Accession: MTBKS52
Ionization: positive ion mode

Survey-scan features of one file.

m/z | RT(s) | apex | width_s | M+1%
151.111 | 458 | 1.2e1 | 3 | -
982.475 | 458 | 8.1e0 | 3 | -
111.075 | 458 | 4.1e0 | 6 | -
487.241 | 459 | 3.6e1 | 2 | -
140.996 | 459 | 5.0e0 | 3 | -
268.082 | 460 | 3.8e1 | 3 | -
137.134 | 460 | 3.6e1 | 7 | -
135.120 | 460 | 3.5e1 | 3 | -
119.088 | 460 | 3.1e1 | 7 | -
123.082 | 460 | 1.3e1 | 3 | -
133.104 | 460 | 3.8e1 | 7 | -
121.103 | 460 | 2.3e1 | 6 | -
141.093 | 460 | 6.1e0 | 5 | -
112.518 | 461 | 5.4e0 | 5 | -
113.019 | 462 | 1.1e1 | 6 | -
169.982 | 463 | 1.7e1 | 4 | -
538.142 | 464 | 1.0e1 | 3 | -
123.087 | 465 | 5.1e0 | 5 | -
171.999 | 466 | 1.2e1 | 4 | -
182.991 | 466 | 1.8e1 | 5 | -
241.892 | 466 | 1.7e1 | 3 | -
115.968 | 467 | 1.4e1 | 4 | -
100.010 | 467 | 5.9e0 | 8 | -
275.884 | 467 | 4.1e0 | 4 | -
111.983 | 468 | 2.6e1 | 5 | -
112.958 | 468 | 1.8e1 | 5 | -
143.961 | 468 | 1.5e1 | 7 | -
114.974 | 468 | 1.0e1 | 4 | -
130.011 | 468 | 8.1e0 | 4 | -
145.933 | 469 | 1.5e1 | 9 | -
149.954 | 469 | 8.1e0 | 5 | -
126.963 | 469 | 8.2e0 | 9 | -
149.025 | 470 | 3.0e0 | 3 | -
184.989 | 471 | 2.0e1 | 4 | -
159.972 | 471 | 2.0e1 | 6 | -
101.973 | 471 | 4.1e0 | 5 | -
241.889 | 471 | 2.0e1 | 15 | -
117.942 | 471 | 1.2e1 | 4 | -
102.010 | 471 | 6.8e0 | 6 | -
158.003 | 472 | 1.4e1 | 4 | -
131.974 | 472 | 5.5e0 | 9 | -
109.099 | 472 | 2.0e0 | 3 | -
643.266 | 472 | 2.0e0 | 4 | -
110.019 | 473 | 3.2e1 | 15 | -
124.957 | 473 | 6.1e0 | 4 | -
167.974 | 473 | 2.0e0 | 5 | -
301.254 | 474 | 4.1e1 | 6 | -
169.979 | 474 | 1.8e1 | 11 | -
505.274 | 474 | 9.1e0 | 4 | -
531.297 | 474 | 2.6e1 | 6 | -
111.987 | 474 | 2.6e1 | 5 | -
130.014 | 474 | 9.1e0 | 3 | -
102.129 | 474 | 4.1e0 | 7 | -
551.102 | 474 | 3.0e0 | 4 | -
236.182 | 474 | 2.0e0 | 8 | -
158.008 | 475 | 2.0e1 | 4 | -
169.984 | 475 | 1.8e1 | 4 | -
532.286 | 475 | 1.0e1 | 5 | -
485.306 | 475 | 1.0e1 | 6 | -
115.965 | 475 | 1.6e1 | 6 | -
602.352 | 476 | 9.1e0 | 3 | -
101.072 | 476 | 6.1e0 | 5 | -
127.977 | 476 | 3.0e0 | 9 | -
154.992 | 477 | 2.2e1 | 3 | -
176.973 | 477 | 5.1e0 | 4 | -
283.239 | 477 | 1.2e1 | 5 | -
117.960 | 477 | 1.1e1 | 7 | -
165.991 | 477 | 5.1e0 | 5 | -
171.995 | 478 | 2.0e1 | 21 | -
139.988 | 478 | 1.8e1 | 4 | -
102.014 | 478 | 9.5e0 | 6 | -
304.891 | 478 | 6.1e0 | 4 | -
101.511 | 478 | 5.1e0 | 2 | -
158.004 | 479 | 1.9e1 | 8 | -
112.516 | 479 | 1.2e1 | 4 | -
137.967 | 479 | 5.1e0 | 2 | -
110.021 | 480 | 2.3e1 | 5 | -
156.973 | 480 | 1.9e1 | 4 | -
145.928 | 480 | 1.5e1 | 4 | -
204.963 | 480 | 5.1e0 | 5 | -
567.327 | 480 | 3.2e1 | 4 | 47
680.262 | 480 | 8.1e0 | 6 | -
111.522 | 481 | 1.7e1 | 10 | -
125.973 | 481 | 4.9e0 | 7 | -
100.509 | 481 | 1.8e1 | 26 | -
548.310 | 481 | 3.1e0 | 5 | -
160.978 | 482 | 5.3e0 | 4 | -
117.935 | 483 | 1.0e1 | 7 | -
110.518 | 483 | 7.1e0 | 4 | -
505.239 | 483 | 3.0e0 | 4 | -
154.995 | 484 | 1.7e1 | 5 | -
109.987 | 485 | 3.0e0 | 4 | -
114.973 | 485 | 1.8e1 | 8 | -
101.012 | 485 | 6.1e0 | 6 | -
115.966 | 486 | 1.9e1 | 10 | -
181.114 | 486 | 5.8e0 | 3 | -
100.013 | 487 | 7.1e0 | 9 | -
110.017 | 487 | 2.7e1 | 9 | -
131.968 | 487 | 5.1e0 | 3 | -
169.977 | 488 | 1.8e1 | 8 | -
